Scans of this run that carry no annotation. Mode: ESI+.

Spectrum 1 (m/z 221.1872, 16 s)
96.9199 : 42, 104.1073 : 999, 132.0761 : 62, 151.9539 : 42, 162.9164 : 68, 162.9622 : 166, 202.0673 : 68, 206.9435 : 48

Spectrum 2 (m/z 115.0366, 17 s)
86.0722 : 58, 101.0592 : 23, 111.9973 : 34, 115.0366 : 999

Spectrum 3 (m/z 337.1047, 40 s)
118.0818 : 114, 138.0730 : 183, 149.0602 : 153, 242.9542 : 183, 263.0155 : 124, 290.0436 : 129, 300.0771 : 163, 319.2799 : 129, 329.9614 : 124, 337.1048 : 999

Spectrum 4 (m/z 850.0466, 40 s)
319.9320 : 165, 320.9277 : 97, 586.0640 : 94, 641.8913 : 106, 693.9786 : 119, 720.8449 : 119, 807.9310 : 215, 808.0001 : 999, 809.0103 : 231, 850.0475 : 453

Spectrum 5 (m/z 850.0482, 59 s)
175.9910 : 64, 201.9536 : 64, 411.9354 : 66, 523.9455 : 74, 581.1727 : 76, 675.9863 : 87, 712.9578 : 78, 807.9992 : 999, 809.0004 : 185, 850.0541 : 386

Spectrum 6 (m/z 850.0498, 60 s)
319.9322 : 89, 411.9610 : 84, 420.3569 : 79, 560.9357 : 92, 563.9636 : 100, 675.9829 : 110, 695.3884 : 84, 735.8391 : 123, 807.9960 : 999, 809.0121 : 346

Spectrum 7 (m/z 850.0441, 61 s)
97.0641 : 102, 359.9531 : 77, 544.8298 : 114, 571.5002 : 79, 808.0084 : 999, 808.9966 : 237, 810.7545 : 77, 818.3542 : 74, 831.7958 : 77, 850.0518 : 595

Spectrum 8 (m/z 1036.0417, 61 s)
113.1100 : 140, 115.0363 : 929, 115.1272 : 129, 453.3297 : 117, 474.8975 : 125, 526.5139 : 328, 527.0181 : 273, 922.0042 : 180, 943.9908 : 999, 944.9761 : 164

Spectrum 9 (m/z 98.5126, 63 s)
87.0046 : 500, 96.0078 : 839, 96.0909 : 999

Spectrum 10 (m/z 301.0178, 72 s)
136.0595 : 234, 185.0595 : 180, 185.0851 : 217, 204.0073 : 217, 219.0402 : 201, 221.0575 : 999, 222.0645 : 259, 223.0592 : 159, 231.1017 : 134, 301.0161 : 426

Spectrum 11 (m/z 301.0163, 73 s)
108.0905 : 112, 169.0596 : 103, 186.0926 : 424, 187.0847 : 103, 201.0099 : 109, 221.0254 : 109, 221.0608 : 999, 223.0583 : 286, 260.7575 : 100, 268.0540 : 103

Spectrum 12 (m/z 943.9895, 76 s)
134.0307 : 115, 207.0060 : 99, 413.9283 : 87, 619.6498 : 96, 674.8332 : 90, 682.2425 : 84, 690.4543 : 87, 722.3604 : 81, 850.6406 : 81, 943.9861 : 999

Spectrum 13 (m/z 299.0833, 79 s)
97.0302 : 111, 102.0257 : 58, 119.0365 : 58, 136.0624 : 999, 137.0635 : 79, 221.0586 : 83, 250.0707 : 67, 291.8286 : 79, 297.1793 : 72, 299.0826 : 284

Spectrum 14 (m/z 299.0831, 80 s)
96.9249 : 74, 136.0633 : 999, 201.0981 : 77, 257.2447 : 56

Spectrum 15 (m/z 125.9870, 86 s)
84.9591 : 999, 114.9701 : 94, 115.0551 : 164, 124.0296 : 229

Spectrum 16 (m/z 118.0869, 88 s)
107.9359 : 42, 118.0861 : 999

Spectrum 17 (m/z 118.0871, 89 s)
118.0672 : 306, 118.0870 : 999, 118.2010 : 78

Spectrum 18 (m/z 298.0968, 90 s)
119.0352 : 76, 136.0616 : 999, 137.0666 : 101, 139.1126 : 58, 163.0368 : 56, 185.0230 : 50, 231.0022 : 45, 278.1239 : 74, 278.1771 : 50, 298.0999 : 626

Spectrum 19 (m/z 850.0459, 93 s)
282.0507 : 118, 333.8167 : 143, 477.9616 : 171, 563.9670 : 129, 564.9515 : 115, 635.9643 : 118, 675.9842 : 125, 807.9898 : 999, 808.9987 : 324, 850.0499 : 271

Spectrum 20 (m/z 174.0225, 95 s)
86.0067 : 259, 128.0185 : 197, 133.0339 : 103, 133.9214 : 115, 146.9620 : 115, 150.0111 : 419, 155.0383 : 103, 167.9491 : 148, 171.0283 : 107, 174.0257 : 999

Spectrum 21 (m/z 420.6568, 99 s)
86.0952 : 166, 120.0792 : 96, 194.8384 : 96, 236.9280 : 115, 275.2905 : 108, 296.1275 : 157, 355.1381 : 152, 363.1484 : 194, 403.4109 : 117, 420.6571 : 999

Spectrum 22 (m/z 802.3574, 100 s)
86.0954 : 106, 185.0926 : 86, 196.0645 : 128, 213.0885 : 206, 326.1778 : 75, 454.2294 : 131, 477.1941 : 98, 568.2731 : 70, 785.3428 : 67, 802.3587 : 999

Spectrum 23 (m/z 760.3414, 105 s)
86.0966 : 65, 129.1008 : 66, 185.0906 : 73, 213.0863 : 132, 230.1520 : 101, 293.1286 : 49, 326.1920 : 46, 460.2337 : 44, 478.2545 : 44, 760.3444 : 999

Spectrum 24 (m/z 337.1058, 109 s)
146.0608 : 234, 148.0738 : 511, 149.0800 : 223, 189.0328 : 615, 190.0339 : 430, 206.1167 : 181, 234.1276 : 177, 244.0474 : 181, 282.0211 : 269, 337.1071 : 999

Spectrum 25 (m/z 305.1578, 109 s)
112.0890 : 119, 113.1132 : 135, 243.1505 : 135, 265.7620 : 151, 273.9838 : 111, 276.7754 : 115, 296.0269 : 164, 298.1703 : 131, 303.0473 : 168, 305.1584 : 999

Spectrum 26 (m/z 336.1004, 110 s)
148.0751 : 332, 173.0345 : 120, 174.0801 : 160, 175.0744 : 97, 183.0695 : 109, 189.0334 : 363, 190.0320 : 501, 203.0471 : 101, 334.1693 : 105, 336.1032 : 999

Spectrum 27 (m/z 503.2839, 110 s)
155.0812 : 120, 172.1072 : 241, 200.1052 : 135, 205.1257 : 137, 281.1632 : 105, 282.1447 : 117, 485.2715 : 130, 486.2761 : 105, 501.2650 : 127, 503.2839 : 999

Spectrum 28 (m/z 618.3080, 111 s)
133.0617 : 246, 205.1182 : 129, 216.0986 : 160, 244.0939 : 999, 315.1341 : 472, 316.1349 : 164, 414.1997 : 275, 501.2395 : 187, 539.9994 : 170, 618.3094 : 958

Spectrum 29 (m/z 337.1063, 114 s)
170.1113 : 224, 173.1266 : 157, 235.1050 : 214, 291.1102 : 176, 299.1326 : 228, 307.1750 : 171, 313.1392 : 162, 318.1491 : 176, 319.8248 : 162, 337.1102 : 999

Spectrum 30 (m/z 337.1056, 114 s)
115.0533 : 97, 129.1011 : 104, 130.0871 : 104, 151.1076 : 110, 200.9615 : 110, 212.0517 : 100, 219.0877 : 110, 246.1835 : 177, 335.1582 : 134, 337.1075 : 999

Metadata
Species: Mus musculus
MS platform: maXis
Treatment: poly I:C, Streptococcus
Material: small intestine
Data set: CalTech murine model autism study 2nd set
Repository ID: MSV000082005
